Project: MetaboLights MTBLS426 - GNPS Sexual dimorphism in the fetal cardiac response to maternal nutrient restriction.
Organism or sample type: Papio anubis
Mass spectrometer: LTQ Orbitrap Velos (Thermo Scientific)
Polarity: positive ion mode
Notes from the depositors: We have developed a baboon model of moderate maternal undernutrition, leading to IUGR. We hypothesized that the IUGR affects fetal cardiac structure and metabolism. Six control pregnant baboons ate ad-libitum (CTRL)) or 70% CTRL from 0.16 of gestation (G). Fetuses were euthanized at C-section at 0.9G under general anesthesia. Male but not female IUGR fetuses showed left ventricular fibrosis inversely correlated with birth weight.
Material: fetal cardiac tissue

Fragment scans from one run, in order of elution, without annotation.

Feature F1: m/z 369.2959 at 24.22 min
++++ 70-100%: 351.3958
+++ 30-70%: 239.2560
++ 10-30%: 133.0308, 183.0739, 221.1792, 223.1600, 253.1407, 287.0992, 293.3277, 295.1927, 309.3863, 311.3671, 313.2195, 327.2780

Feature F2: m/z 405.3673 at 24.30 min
++++ 70-100%: 387.4119
+++ 30-70%: 388.4243, 396.7370
++ 10-30%: 195.1890, 213.1701, 275.3004, 287.1820, 314.3508, 331.2771, 345.2550, 346.3648, 374.8342
+ 0-10%: 301.2062, 329.0354

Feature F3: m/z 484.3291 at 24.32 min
++++ 70-100%: 343.3108
++ 10-30%: 341.3042, 342.3070
+ 0-10%: 96.0883, 96.9982, 104.1066, 133.0848, 141.0647, 155.0100, 171.1022, 184.9270, 312.3159, 375.7300, 459.2550

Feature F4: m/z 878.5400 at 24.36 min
++++ 70-100%: 718.5918, 860.6918
+++ 30-70%: 646.6446, 688.5552, 689.6677, 726.6859
++ 10-30%: 184.1022, 594.4338, 660.6648, 700.6981, 714.6579, 732.6038, 819.6370
+ 0-10%: 842.6718

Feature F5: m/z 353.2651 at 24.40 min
++++ 70-100%: 335.3937
+++ 30-70%: 336.3920
++ 10-30%: 281.3084, 293.3178, 317.3935, 318.3783
+ 0-10%: 127.1351, 147.0800, 163.1071, 165.1511, 243.2064, 267.3071, 337.2274, 344.3167

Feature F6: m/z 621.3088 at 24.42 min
++++ 70-100%: 565.3805
++ 10-30%: 566.3729
+ 0-10%: 184.0420, 392.3537, 393.3774, 603.5640, 613.1501

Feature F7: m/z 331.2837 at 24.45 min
++++ 70-100%: 98.9838, 240.2674
+++ 30-70%: 91.0539
++ 10-30%: 169.1633, 196.9380, 197.0842, 215.8603, 229.1831, 261.0682

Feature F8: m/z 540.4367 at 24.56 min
++++ 70-100%: 283.2628, 284.2661, 285.2690
+ 0-10%: 107.0489, 133.0857, 159.0804, 160.0835

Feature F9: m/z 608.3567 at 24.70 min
++++ 70-100%: 467.4109
+++ 30-70%: 591.5338
++ 10-30%: 309.2849, 590.4467
+ 0-10%: 184.0314, 341.3723, 392.3890, 573.5233

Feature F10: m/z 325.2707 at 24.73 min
++++ 70-100%: 307.2742
++ 10-30%: 265.2738, 308.2955
+ 0-10%: 153.9471, 179.2151, 193.2461, 221.1874, 235.0874, 237.1629, 263.2613, 275.7660, 283.1349, 284.1375, 293.2720

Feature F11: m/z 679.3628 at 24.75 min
++++ 70-100%: 183.9806
+++ 30-70%: 661.4261
++ 10-30%: 185.0548, 301.3123, 505.5285, 538.5777, 621.4271, 636.3841, 639.3883, 647.4693
+ 0-10%: 309.3167, 393.3792, 619.5526, 662.5192

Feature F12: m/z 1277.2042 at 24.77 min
++++ 70-100%: 1245.6680
+++ 30-70%: 1208.7690
++ 10-30%: 1056.5181, 1079.8711, 1084.7727, 1107.9868, 1116.2230, 1125.3643, 1139.6765, 1154.0074, 1185.7544, 1214.1255, 1222.6881, 1259.2844

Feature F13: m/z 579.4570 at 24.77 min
++++ 70-100%: 301.2109
+++ 30-70%: 184.0729
++ 10-30%: 133.0858, 309.2775, 310.2822
+ 0-10%: 95.0851, 97.1012, 109.1008, 123.1166, 177.1118, 185.0766, 311.2953, 312.2953, 498.8814

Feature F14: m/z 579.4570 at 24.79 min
++++ 70-100%: 301.3240
+++ 30-70%: 539.3452, 561.3326, 562.4446
++ 10-30%: 439.2037, 517.5027, 519.5085, 521.4997, 538.7155, 542.0876, 542.7214, 544.5504, 570.5011, 571.1700

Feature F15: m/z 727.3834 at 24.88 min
++++ 70-100%: 184.0159
+++ 30-70%: 667.6892, 668.5986, 669.5753, 677.5907, 709.6258
++ 10-30%: 527.4327, 599.1942, 634.9861, 657.0997, 680.8428, 683.3435
+ 0-10%: 386.7648, 684.6668

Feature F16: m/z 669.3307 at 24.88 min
++++ 70-100%: 369.1822, 613.2674
+++ 30-70%: 557.2052, 669.3305
++ 10-30%: 181.0259, 283.1089, 313.1195
+ 0-10%: 189.0308, 245.0934, 283.2622, 339.1712, 353.1870, 383.1977, 501.1438

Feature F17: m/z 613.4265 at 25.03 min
++++ 70-100%: 557.2816
++ 10-30%: 546.9672, 558.2759
+ 0-10%: 313.0990, 341.3248, 342.3531, 369.1803, 399.3165, 412.8480, 541.2832, 555.2703, 571.4650, 595.5308, 596.5438

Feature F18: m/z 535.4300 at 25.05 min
++++ 70-100%: 279.2442
+++ 30-70%: 297.2018, 527.0732
++ 10-30%: 475.5193, 477.4871, 500.5080, 518.4976
+ 0-10%: 281.2279, 315.2065, 327.9429, 435.6923, 473.5413, 498.2495, 511.7761

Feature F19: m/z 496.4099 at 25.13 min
++++ 70-100%: 479.4986
++ 10-30%: 452.4780, 478.6711
+ 0-10%: 283.3257, 284.3123, 285.3266, 477.7610

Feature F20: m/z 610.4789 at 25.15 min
++++ 70-100%: 309.2786, 310.2822, 311.2850
+++ 30-70%: 469.3513
++ 10-30%: 133.0857, 283.2629
+ 0-10%: 129.0547, 134.0888, 177.1121, 184.0730, 219.0859, 341.3050, 355.0692, 392.2932

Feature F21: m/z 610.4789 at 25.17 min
++++ 70-100%: 593.5226
+++ 30-70%: 469.4468
++ 10-30%: 309.2636, 310.3118, 311.3097, 592.5569
+ 0-10%: 283.2766, 341.3425, 355.1688, 392.3654, 425.4074, 575.5630

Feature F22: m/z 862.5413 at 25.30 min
++++ 70-100%: 844.6782
+++ 30-70%: 672.5533, 702.5803
++ 10-30%: 184.0215, 479.2930, 578.5754, 673.6565, 710.6546, 716.5646, 718.6030, 721.6859, 812.7153, 826.7147, 830.6537

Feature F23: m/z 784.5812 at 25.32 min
++++ 70-100%: 183.9856
++ 10-30%: 643.5071, 725.6956, 766.6731, 767.5776
+ 0-10%: 227.1274, 599.6325, 601.6873, 656.1520, 726.6459, 739.3159, 748.6154, 752.5494, 776.1044

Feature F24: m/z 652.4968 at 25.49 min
++++ 70-100%: 635.5554
+++ 30-70%: 309.2634
++ 10-30%: 634.6125
+ 0-10%: 184.0086, 412.1843, 441.4256, 511.5395

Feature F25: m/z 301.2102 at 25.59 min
++++ 70-100%: 283.3092
+++ 30-70%: 240.2897, 241.1324, 259.2379, 284.3448
++ 10-30%: 109.0709, 166.1538, 171.1507, 188.9446, 203.2465, 213.2342, 255.2598, 271.3095, 292.1884

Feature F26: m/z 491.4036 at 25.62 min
++++ 70-100%: 473.5286
+++ 30-70%: 474.3203, 482.9457
++ 10-30%: 363.7402, 372.0183, 374.4164, 399.3510, 431.4034, 433.2814, 455.4922, 456.3326, 459.4833, 468.8583, 481.5315

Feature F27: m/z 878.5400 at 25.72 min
++++ 70-100%: 646.4929
+++ 30-70%: 660.5160, 689.5906, 718.4760, 860.7069
++ 10-30%: 184.0536, 594.4963, 634.4811, 671.5580, 688.5778, 819.4717, 842.6623, 844.5320
+ 0-10%: 737.6490

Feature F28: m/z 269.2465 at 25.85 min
++++ 70-100%: 251.3123
++ 10-30%: 209.2104, 233.2885
+ 0-10%: 111.0724, 125.0303, 127.1720, 149.1038, 170.0366, 177.1925, 187.1049, 193.2020, 195.1530, 210.1383, 237.2286

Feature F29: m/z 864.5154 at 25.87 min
++++ 70-100%: 184.0729
++ 10-30%: 341.3043, 439.3416, 563.3925
+ 0-10%: 177.0907, 185.0771, 201.0906, 205.0859, 310.3109

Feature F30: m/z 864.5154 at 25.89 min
++++ 70-100%: 846.6055
+++ 30-70%: 341.3142, 563.4757, 723.5709
++ 10-30%: 184.0342, 439.4030, 577.5698, 686.6152, 704.5413, 828.6906
+ 0-10%: 569.6218, 580.4216, 607.6263, 710.5715

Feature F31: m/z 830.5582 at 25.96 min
++++ 70-100%: 812.6608
+++ 30-70%: 548.4007
++ 10-30%: 184.0019, 590.5575, 794.6984
+ 0-10%: 572.4045, 574.4210, 589.6826, 671.6370, 689.6611, 771.7073, 796.7592, 798.7668, 813.8120

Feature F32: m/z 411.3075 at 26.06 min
++++ 70-100%: 217.0248, 393.3658
+++ 30-70%: 351.2390, 394.3344
++ 10-30%: 198.2029, 253.3126, 281.2668, 291.1572, 307.1743, 352.3854, 367.3119, 369.3334, 401.8392, 403.0216

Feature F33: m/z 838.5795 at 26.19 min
++++ 70-100%: 183.9759, 650.5166, 820.6694
+++ 30-70%: 653.6307, 772.6399, 779.6168, 788.6519, 806.6621
++ 10-30%: 688.5254, 697.6579, 704.6329, 706.6545, 750.5634, 804.6866

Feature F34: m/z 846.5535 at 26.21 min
++++ 70-100%: 828.7037
+++ 30-70%: 758.6968
++ 10-30%: 184.0554, 686.4973, 705.6543, 810.7022, 812.6505
+ 0-10%: 390.3866, 661.8509, 687.6865, 728.7537, 787.7241, 796.8383, 814.7711

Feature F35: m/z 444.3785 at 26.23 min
++++ 70-100%: 426.4354, 427.3766
+++ 30-70%: 435.4467
++ 10-30%: 206.0629, 221.1454, 325.3642, 348.3488, 375.3262, 377.1274, 381.2433, 385.2170, 408.3883, 436.3360, 438.7267

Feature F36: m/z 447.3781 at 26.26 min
++++ 70-100%: 294.3169
++ 10-30%: 141.1095, 289.0416, 387.3230, 405.1472, 429.3719, 431.1857
+ 0-10%: 85.0474, 307.2538, 388.4109, 389.3413, 412.3422, 430.4259, 439.2398

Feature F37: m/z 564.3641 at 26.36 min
++++ 70-100%: 392.3531, 547.5166
++ 10-30%: 309.3269, 546.5618
+ 0-10%: 173.0029

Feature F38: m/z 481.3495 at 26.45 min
++++ 70-100%: 463.4372
++ 10-30%: 257.3204, 323.2905, 415.0005, 421.4680, 423.1028, 439.2444, 462.4138, 464.4243, 472.8626
+ 0-10%: 351.3319, 352.3495, 363.3787, 445.4349

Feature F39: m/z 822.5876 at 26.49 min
++++ 70-100%: 650.5471, 704.5690, 772.6729
+++ 30-70%: 790.6814, 804.7510
++ 10-30%: 183.9916, 754.6758, 786.6865
+ 0-10%: 681.6862, 690.7598, 763.7236, 803.8240

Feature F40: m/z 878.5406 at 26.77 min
++++ 70-100%: 594.4988, 640.5239, 860.7252
+++ 30-70%: 646.6140, 660.5783
++ 10-30%: 183.9882, 654.5956, 684.6458, 689.5885, 718.6515, 737.6749, 819.6829
+ 0-10%: 688.6376, 861.8311

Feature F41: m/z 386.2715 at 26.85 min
++++ 70-100%: 327.2487
+++ 30-70%: 344.2550
++ 10-30%: 368.3807
+ 0-10%: 369.2591, 377.9777

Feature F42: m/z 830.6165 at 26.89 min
++++ 70-100%: 311.2820, 813.6661
++ 10-30%: 812.6619
+ 0-10%: 184.0507, 311.9120, 355.3172, 443.4253

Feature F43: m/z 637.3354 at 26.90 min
++++ 70-100%: 353.1873
+++ 30-70%: 581.2897
++ 10-30%: 165.0309, 297.1245, 393.0860, 525.1643, 525.2272, 581.2171
+ 0-10%: 147.1167, 184.0731, 241.0623, 337.0236, 449.1489, 469.1147

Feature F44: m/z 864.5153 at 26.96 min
++++ 70-100%: 563.4768, 723.5827, 846.7157
+++ 30-70%: 341.3167, 533.4435, 577.5129, 704.5513
++ 10-30%: 183.9817, 439.4537, 571.5651, 656.4769, 676.5786, 686.6584, 832.6672

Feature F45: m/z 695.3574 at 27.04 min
++++ 70-100%: 637.4756
++ 10-30%: 393.2732, 464.7380, 570.4552, 571.5234, 597.5397, 635.5006, 636.4876, 645.5851, 646.6770, 651.3109, 677.6367, 685.4459, 686.3590

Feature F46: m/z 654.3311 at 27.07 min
++++ 70-100%: 654.3385
+++ 30-70%: 637.3044
+ 0-10%: 133.0863, 184.0730, 367.2057, 393.0864, 525.1777, 581.2504, 597.2777, 598.2756

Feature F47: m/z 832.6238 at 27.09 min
++++ 70-100%: 184.0729, 311.2939, 312.2974
+++ 30-70%: 313.3003
++ 10-30%: 133.0856
+ 0-10%: 125.0002, 134.0890, 177.1132, 185.0763, 186.0785, 341.3039, 649.5221

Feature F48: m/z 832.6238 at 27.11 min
++++ 70-100%: 815.7537
+++ 30-70%: 311.3770, 312.3505, 814.7512
++ 10-30%: 313.3301, 691.5864
+ 0-10%: 184.0141, 444.5132, 445.5345, 673.7743, 773.7247, 796.7842, 798.7506, 814.0842

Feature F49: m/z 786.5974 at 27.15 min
++++ 70-100%: 311.2939, 769.6662
++ 10-30%: 183.9901, 768.7817
+ 0-10%: 355.3804, 443.4513, 645.5472, 725.6604

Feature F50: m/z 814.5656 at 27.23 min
++++ 70-100%: 796.6212
+++ 30-70%: 629.6489
++ 10-30%: 183.9906, 673.5645, 674.5756, 714.5751, 755.6232, 778.7471
+ 0-10%: 311.2840, 341.4125, 574.4623, 655.6880, 770.8380, 797.5894

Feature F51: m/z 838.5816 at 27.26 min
++++ 70-100%: 183.9656, 653.6323, 806.6353, 820.5974
+++ 30-70%: 650.6047, 772.6271, 779.6464
++ 10-30%: 688.5955, 697.6111, 704.6734, 738.5595, 788.6011, 794.5584, 802.6102

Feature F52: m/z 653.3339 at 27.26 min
++++ 70-100%: 653.3354
++ 10-30%: 367.2022, 597.2720
+ 0-10%: 161.0363, 171.1374, 227.0825, 227.2005, 281.1291, 311.1385, 337.1920, 353.1881, 385.2125, 447.1694, 541.2105

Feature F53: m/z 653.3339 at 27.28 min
++++ 70-100%: 597.3906
+++ 30-70%: 636.5182
++ 10-30%: 591.2900, 598.4664, 603.6339, 635.4844
+ 0-10%: 353.2799, 367.4394, 511.5730, 512.6539, 541.1509, 546.9048, 553.7360, 594.5307

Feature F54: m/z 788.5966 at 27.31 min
++++ 70-100%: 184.0730
+++ 30-70%: 311.2941, 312.2976
++ 10-30%: 313.3005
+ 0-10%: 133.0858, 134.0890, 177.1123, 185.0766

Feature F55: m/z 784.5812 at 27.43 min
++++ 70-100%: 183.9675
++ 10-30%: 725.6267, 766.5670, 767.5447
+ 0-10%: 185.0139, 599.6719, 601.6523, 613.5784, 643.6562, 661.6592, 665.9615, 724.4512, 748.6190, 752.4573

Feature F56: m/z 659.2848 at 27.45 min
++++ 70-100%: 641.5513
+++ 30-70%: 184.0843, 518.5591
++ 10-30%: 517.7744, 601.5034, 642.7474, 650.9830, 651.6320
+ 0-10%: 503.4137, 516.4742, 586.8358, 597.6893, 613.0776, 627.9369

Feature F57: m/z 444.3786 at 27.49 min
++++ 70-100%: 426.3715
+++ 30-70%: 356.7130, 395.7913, 412.4773
++ 10-30%: 316.8607, 362.2979, 370.1493, 384.4614, 399.3516, 402.2281, 414.8479, 423.3617, 429.2637, 436.0312

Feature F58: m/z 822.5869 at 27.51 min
++++ 70-100%: 704.6379, 772.7181
+++ 30-70%: 650.5682, 790.7015, 804.7116
++ 10-30%: 184.0435, 754.6733, 786.7358
+ 0-10%: 540.4073, 637.7527, 681.6203, 690.8027, 763.7355, 778.5502

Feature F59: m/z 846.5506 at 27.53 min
++++ 70-100%: 828.6092
++ 10-30%: 183.9610, 390.3302, 606.4207, 661.8323, 674.5314, 705.5986, 728.5641, 787.6628, 796.6194, 810.6343, 812.7017, 814.5902
+ 0-10%: 686.6249

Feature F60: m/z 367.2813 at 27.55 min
++++ 70-100%: 349.3937
+++ 30-70%: 307.1889, 309.1466, 350.3498
++ 10-30%: 193.0730, 219.2637, 237.1300, 255.1308, 321.3225, 325.1574, 326.2639, 331.3007, 340.2021, 358.8703

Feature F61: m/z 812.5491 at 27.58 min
++++ 70-100%: 794.6285
++ 10-30%: 183.9695, 627.6149, 671.6155, 753.6068, 776.6194
+ 0-10%: 480.4248, 554.2301, 572.4872, 653.6177, 725.7418, 752.6050, 754.6141, 795.6589

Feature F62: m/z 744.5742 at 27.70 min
++++ 70-100%: 184.0730, 311.2942, 312.2976
+++ 30-70%: 313.3005
++ 10-30%: 133.0858
+ 0-10%: 134.0893

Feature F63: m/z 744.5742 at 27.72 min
++++ 70-100%: 727.5639
++ 10-30%: 311.3034, 312.2995, 313.3011
+ 0-10%: 183.9867, 445.4257, 603.6599

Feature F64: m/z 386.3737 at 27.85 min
++++ 70-100%: 327.1987
++ 10-30%: 297.2773
+ 0-10%: 96.8791, 97.0658, 109.0645, 113.1552, 127.9027, 205.9216, 206.0848, 221.2492, 282.8885, 301.7324, 325.3275, 342.0658

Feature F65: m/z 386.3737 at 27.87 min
++++ 70-100%: 327.2822
+++ 30-70%: 344.2954
++ 10-30%: 369.2780
+ 0-10%: 297.3454, 323.1131, 325.1994, 328.2615, 341.2661, 354.4189, 370.4404

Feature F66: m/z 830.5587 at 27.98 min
++++ 70-100%: 812.6947
++ 10-30%: 184.0542, 674.5679, 689.6840, 690.6381, 742.6547, 771.6304, 794.7599, 796.7877
+ 0-10%: 548.4114, 590.4878, 671.8244, 778.7841, 813.7180

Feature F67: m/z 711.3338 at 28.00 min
++++ 70-100%: 184.1185, 693.6844
+++ 30-70%: 653.5691
++ 10-30%: 375.3209, 634.7712, 647.6100, 651.7337, 652.6978, 655.4268, 669.2372, 676.5947, 679.6575, 692.5461
+ 0-10%: 613.8519

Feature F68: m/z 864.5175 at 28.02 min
++++ 70-100%: 846.7269
+++ 30-70%: 341.3604, 533.5985, 723.6246, 832.7506
++ 10-30%: 184.0343, 559.5848, 571.6264, 632.6140, 656.5436, 676.6470, 686.6570, 704.6746, 705.7573

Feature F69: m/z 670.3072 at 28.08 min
++++ 70-100%: 184.0729
+++ 30-70%: 311.2938, 312.2974
++ 10-30%: 133.0852, 283.2635, 313.2998
+ 0-10%: 103.0385, 120.0326, 269.7693, 328.2822, 359.9242

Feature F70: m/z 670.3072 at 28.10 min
++++ 70-100%: 653.5356
++ 10-30%: 311.2691, 415.2873, 634.5369, 652.5719
+ 0-10%: 184.0467, 307.3195, 313.2882, 390.3758, 611.6395, 614.3959, 623.6217, 635.6036, 661.5716

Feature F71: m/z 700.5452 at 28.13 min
++++ 70-100%: 311.2940, 312.2974
+++ 30-70%: 313.3004
++ 10-30%: 133.0857, 184.0729
+ 0-10%: 134.0891, 177.1117

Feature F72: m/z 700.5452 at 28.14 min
++++ 70-100%: 683.6299
++ 10-30%: 311.3184, 312.3336, 313.3235, 682.7516

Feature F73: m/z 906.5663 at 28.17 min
++++ 70-100%: 746.6249, 888.7010
+++ 30-70%: 716.6309, 717.5818, 760.6846
++ 10-30%: 674.5667, 688.6135, 742.6230, 754.6776
+ 0-10%: 506.3566, 622.6256, 724.6713, 728.5952, 862.6765

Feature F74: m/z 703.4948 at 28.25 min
++++ 70-100%: 703.4952
++ 10-30%: 184.0730

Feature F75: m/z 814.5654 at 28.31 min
++++ 70-100%: 796.6456
+++ 30-70%: 629.6898, 673.6096
++ 10-30%: 184.0338, 655.7107, 674.5425, 714.6534, 755.6019, 778.6378
+ 0-10%: 574.4279, 591.6339, 770.6755, 795.7760, 797.6769

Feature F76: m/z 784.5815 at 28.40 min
++++ 70-100%: 183.9869
++ 10-30%: 725.5684, 766.5623, 767.6014
+ 0-10%: 185.0116, 599.7130, 601.7020, 643.6769, 661.7220, 723.4055, 724.6483, 726.4922, 752.7253, 753.6241

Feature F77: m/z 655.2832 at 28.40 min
++++ 70-100%: 599.2205
+++ 30-70%: 543.1562, 655.2842
++ 10-30%: 411.0608, 542.1609, 598.2220
+ 0-10%: 311.2940, 312.2977, 329.0960, 330.1002, 331.0926, 409.0632, 410.0662, 487.0905

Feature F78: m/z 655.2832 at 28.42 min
++++ 70-100%: 599.3390
++ 10-30%: 543.2855, 598.3483, 638.5976
+ 0-10%: 311.3621, 312.3821, 542.2151, 637.4446

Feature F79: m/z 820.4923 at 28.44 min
++++ 70-100%: 364.2930, 802.5794
++ 10-30%: 183.9892, 582.4894, 602.5974, 635.6022, 679.5770, 761.5469, 788.5953
+ 0-10%: 457.3600, 660.6200, 661.6375, 784.8335, 786.7612

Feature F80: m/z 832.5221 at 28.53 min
++++ 70-100%: 814.6984
+++ 30-70%: 573.5472, 691.6678, 796.6635
++ 10-30%: 184.0158, 591.5668, 655.7161, 673.6417, 696.6917, 714.6940, 744.6864, 798.6935
+ 0-10%: 773.7665, 780.7316

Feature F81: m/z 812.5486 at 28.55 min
++++ 70-100%: 794.7010
+++ 30-70%: 183.9991
++ 10-30%: 627.6795, 671.6519, 753.7009, 776.7706
+ 0-10%: 480.5284, 572.3431, 653.6677, 712.6083, 752.8173, 769.7281, 780.6381, 795.7617

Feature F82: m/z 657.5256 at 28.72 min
++++ 70-100%: 312.2976
+++ 30-70%: 311.2942, 313.3006, 314.3034
+ 0-10%: 133.0859, 134.0891, 177.1117

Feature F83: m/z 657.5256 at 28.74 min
++++ 70-100%: 640.5574
++ 10-30%: 312.3102, 313.3180
+ 0-10%: 311.3116

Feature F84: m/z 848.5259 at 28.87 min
++++ 70-100%: 830.7107
+++ 30-70%: 392.3833, 676.6249, 707.6857, 730.6227, 798.7698
++ 10-30%: 184.0962, 563.6395, 571.5648, 688.6169, 694.6642, 780.7234, 812.7485, 816.7196

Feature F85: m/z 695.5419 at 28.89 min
++++ 70-100%: 677.6378
+++ 30-70%: 184.0988, 554.6314, 555.5647, 629.9631, 635.4811, 637.6418, 639.3452, 678.6189, 679.6523
++ 10-30%: 437.2967, 561.2414, 572.7441, 597.6378

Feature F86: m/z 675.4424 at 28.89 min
++++ 70-100%: 675.4433
+++ 30-70%: 184.0731
+ 0-10%: 105.0326, 124.9990, 133.0862, 158.0644, 185.0772, 189.8167, 196.0190, 219.7627, 340.9332, 417.4777, 487.0855, 613.0436

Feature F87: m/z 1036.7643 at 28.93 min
++++ 70-100%: 1020.0735
+++ 30-70%: 1019.3607
+ 0-10%: 353.3339, 485.4140, 737.7607, 767.5656, 801.6788, 904.6529, 915.0188, 954.7560, 975.7894, 992.5441, 1009.9412, 1027.7679

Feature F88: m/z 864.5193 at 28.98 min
++++ 70-100%: 184.0730
+++ 30-70%: 341.3044
++ 10-30%: 163.0751, 395.3146, 563.3937
+ 0-10%: 121.0648, 149.0595, 185.0767, 187.0747, 205.0863, 310.3102, 439.3427, 533.3822, 545.3839

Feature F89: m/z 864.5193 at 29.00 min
++++ 70-100%: 846.6587
+++ 30-70%: 341.3456, 533.4609, 571.5030, 704.5421, 723.7310
++ 10-30%: 439.4223, 563.5262, 577.5184, 656.4501, 668.5027, 674.4131, 686.5040, 694.6185

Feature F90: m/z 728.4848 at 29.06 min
++++ 70-100%: 184.0193
++ 10-30%: 392.4649, 669.5779
+ 0-10%: 337.3392, 562.2762, 587.6647, 595.6628, 596.9500, 630.5676, 668.5867, 696.6400, 706.6100, 710.6302, 711.6977

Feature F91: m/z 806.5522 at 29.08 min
++++ 70-100%: 184.0016, 772.6691, 788.6680
+++ 30-70%: 688.6586, 706.5806, 747.6419, 771.7673
++ 10-30%: 634.5333, 650.5988, 665.7252, 746.5999, 756.7877, 770.5351, 774.7578
